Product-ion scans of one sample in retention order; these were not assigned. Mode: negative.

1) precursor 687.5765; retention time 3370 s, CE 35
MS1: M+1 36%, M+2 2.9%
641.6259:100;671.4686:2

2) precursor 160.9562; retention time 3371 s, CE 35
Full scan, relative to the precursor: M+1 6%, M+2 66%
125.0561:100

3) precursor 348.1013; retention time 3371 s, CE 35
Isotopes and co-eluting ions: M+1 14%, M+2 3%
207.0137:100;304.1445:85

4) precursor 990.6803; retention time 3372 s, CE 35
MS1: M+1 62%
954.3057:100;972.3779:55;932.3550:29;859.7711:20;807.5111:20;468.3966:20;733.8597:17;738.3250:17;970.1719:10

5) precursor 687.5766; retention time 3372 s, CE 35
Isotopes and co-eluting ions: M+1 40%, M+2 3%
641.5189:100;671.5926:2

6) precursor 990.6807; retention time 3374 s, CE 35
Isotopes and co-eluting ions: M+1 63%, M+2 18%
954.4188:100;971.7688:40;955.1030:17;739.8956:17;321.1101:16;972.7946:12;970.6106:11;938.9397:11;938.3171:8;730.3510:7;660.2618:7;831.4236:7;859.7269:6

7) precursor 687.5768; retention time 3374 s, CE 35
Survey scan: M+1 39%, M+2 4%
641.5576:100;671.5587:2

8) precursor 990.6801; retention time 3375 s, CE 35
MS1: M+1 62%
970.9402:100;971.9531:82;954.8978:71;986.4744:57;838.7917:42;973.5154:36;832.0978:34;928.7533:25

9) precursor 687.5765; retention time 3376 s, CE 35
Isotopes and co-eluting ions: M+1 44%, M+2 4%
641.5445:100;671.5174:2

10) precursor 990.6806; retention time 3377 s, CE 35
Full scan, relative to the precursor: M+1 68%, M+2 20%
954.6704:100;971.4899:58;916.6808:51;955.3195:40;953.5127:35;909.9275:35;972.7572:35;970.6344:28;602.7029:26;623.6996:22;624.3777:22

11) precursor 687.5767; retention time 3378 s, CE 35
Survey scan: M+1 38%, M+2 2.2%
641.5508:100;671.5736:2

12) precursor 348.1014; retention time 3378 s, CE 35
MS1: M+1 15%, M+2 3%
207.1074:100;303.9951:88

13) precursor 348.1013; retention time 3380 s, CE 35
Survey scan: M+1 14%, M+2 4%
207.1326:100;304.0343:83

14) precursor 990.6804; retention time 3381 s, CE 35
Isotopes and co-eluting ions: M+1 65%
805.6014:100;807.5388:54;875.2870:45;469.5137:42;413.2492:39;760.3816:39;970.5503:38;626.4580:35;730.0035:33;935.9025:33;524.1516:30;759.6290:21

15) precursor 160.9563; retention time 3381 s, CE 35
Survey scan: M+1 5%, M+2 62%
125.0433:100

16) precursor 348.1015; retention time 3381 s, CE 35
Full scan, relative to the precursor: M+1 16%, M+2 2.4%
207.0430:100;304.0972:83

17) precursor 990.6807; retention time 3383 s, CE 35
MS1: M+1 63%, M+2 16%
907.3170:100;971.5079:82;970.7131:56;904.8412:51

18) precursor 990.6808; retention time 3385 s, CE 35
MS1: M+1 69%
954.1592:100;971.8604:69;932.3467:34;904.2112:25;970.3018:15;976.5525:11;860.0444:10;954.9045:9;734.0798:9

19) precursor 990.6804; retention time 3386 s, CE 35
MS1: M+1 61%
954.6472:100;971.8986:17;861.8121:16;469.3129:14;498.9457:13;916.0267:9

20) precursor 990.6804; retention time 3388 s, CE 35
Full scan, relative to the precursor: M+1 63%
954.1545:100;972.1244:79;954.7649:48;970.4159:36;630.1063:33;917.9852:31;660.2534:29;933.5394:24

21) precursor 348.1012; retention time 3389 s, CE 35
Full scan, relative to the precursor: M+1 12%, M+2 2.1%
207.0583:100;304.0817:86

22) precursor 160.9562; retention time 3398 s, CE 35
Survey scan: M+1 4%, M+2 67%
125.0496:100

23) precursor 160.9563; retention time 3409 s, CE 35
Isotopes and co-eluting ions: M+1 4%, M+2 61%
124.9636:100

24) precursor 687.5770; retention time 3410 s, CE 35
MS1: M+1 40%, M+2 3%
641.5378:100;671.4553:2

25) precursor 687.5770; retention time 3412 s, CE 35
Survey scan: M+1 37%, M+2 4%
641.5098:100;671.6292:2

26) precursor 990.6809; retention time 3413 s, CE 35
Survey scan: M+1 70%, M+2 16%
854.1500:100;954.3508:98;946.0483:89;862.3694:87;906.5304:73;972.3004:60;745.2757:56;893.8107:48;752.4534:47;933.1616:42;970.4421:39;910.2119:39;746.4262:36;360.7482:31;546.1108:28;619.2736:19

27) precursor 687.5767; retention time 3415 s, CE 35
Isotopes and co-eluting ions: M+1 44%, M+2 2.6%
641.5342:100;671.5919:2

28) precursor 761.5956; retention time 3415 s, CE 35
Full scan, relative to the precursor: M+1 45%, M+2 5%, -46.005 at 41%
692.4315:100;715.3425:96;714.5070:83;742.3287:78;737.9601:76;716.3846:72;693.3130:68;642.5393:52;743.3839:47;677.7080:43;624.7988:42;738.6476:37;704.3765:32;608.3559:31;717.4316:30;669.0686:29;460.9021:28;729.0389:28

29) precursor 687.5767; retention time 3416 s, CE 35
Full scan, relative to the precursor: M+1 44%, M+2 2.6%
642.4868:100;672.5917:5

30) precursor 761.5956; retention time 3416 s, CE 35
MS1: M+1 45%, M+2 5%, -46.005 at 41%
743.7234:100;693.8326:96;716.4945:91;666.1917:55;711.0082:49;704.8125:48;687.7734:44;481.1714:43;451.8864:35;415.8746:27;700.0417:25;753.2005:25;620.4883:24;717.7628:23;579.7686:22;694.7510:22;624.8067:20;544.7760:20

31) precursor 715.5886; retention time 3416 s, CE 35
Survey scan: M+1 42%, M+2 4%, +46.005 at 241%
699.5474:100;461.3007:49;669.5324:3

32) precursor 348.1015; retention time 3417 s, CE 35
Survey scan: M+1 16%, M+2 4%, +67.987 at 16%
207.1361:100;304.0786:75;290.9330:3;233.1165:1

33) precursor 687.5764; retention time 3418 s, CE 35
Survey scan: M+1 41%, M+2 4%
641.5938:100;671.6216:2

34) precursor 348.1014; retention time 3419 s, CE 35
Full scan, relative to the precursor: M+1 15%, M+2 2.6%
207.1078:100;304.1685:81;270.2553:1

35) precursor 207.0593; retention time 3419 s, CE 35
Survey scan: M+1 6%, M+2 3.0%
173.0916:100;74.0303:41;189.0783:11;162.9906:9;161.0404:2;72.0415:2

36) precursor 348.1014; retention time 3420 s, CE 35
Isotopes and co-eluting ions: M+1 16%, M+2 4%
207.0466:100;304.1105:81;291.0044:1;270.0596:1

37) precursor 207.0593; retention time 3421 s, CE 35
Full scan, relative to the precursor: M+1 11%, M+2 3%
173.1451:100;73.9631:38;163.0943:16;189.0924:10;161.0234:4;134.0595:3;83.9806:3;164.1204:2;72.0866:2

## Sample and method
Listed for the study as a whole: Jatropha curcas, blank sample
MS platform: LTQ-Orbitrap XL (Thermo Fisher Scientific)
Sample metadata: dev stage: stage 1 (female flower-buds); tissue: fruit; organism: Jatropha curcas; isolate: KDRI2022_SE15_JC0001
Project: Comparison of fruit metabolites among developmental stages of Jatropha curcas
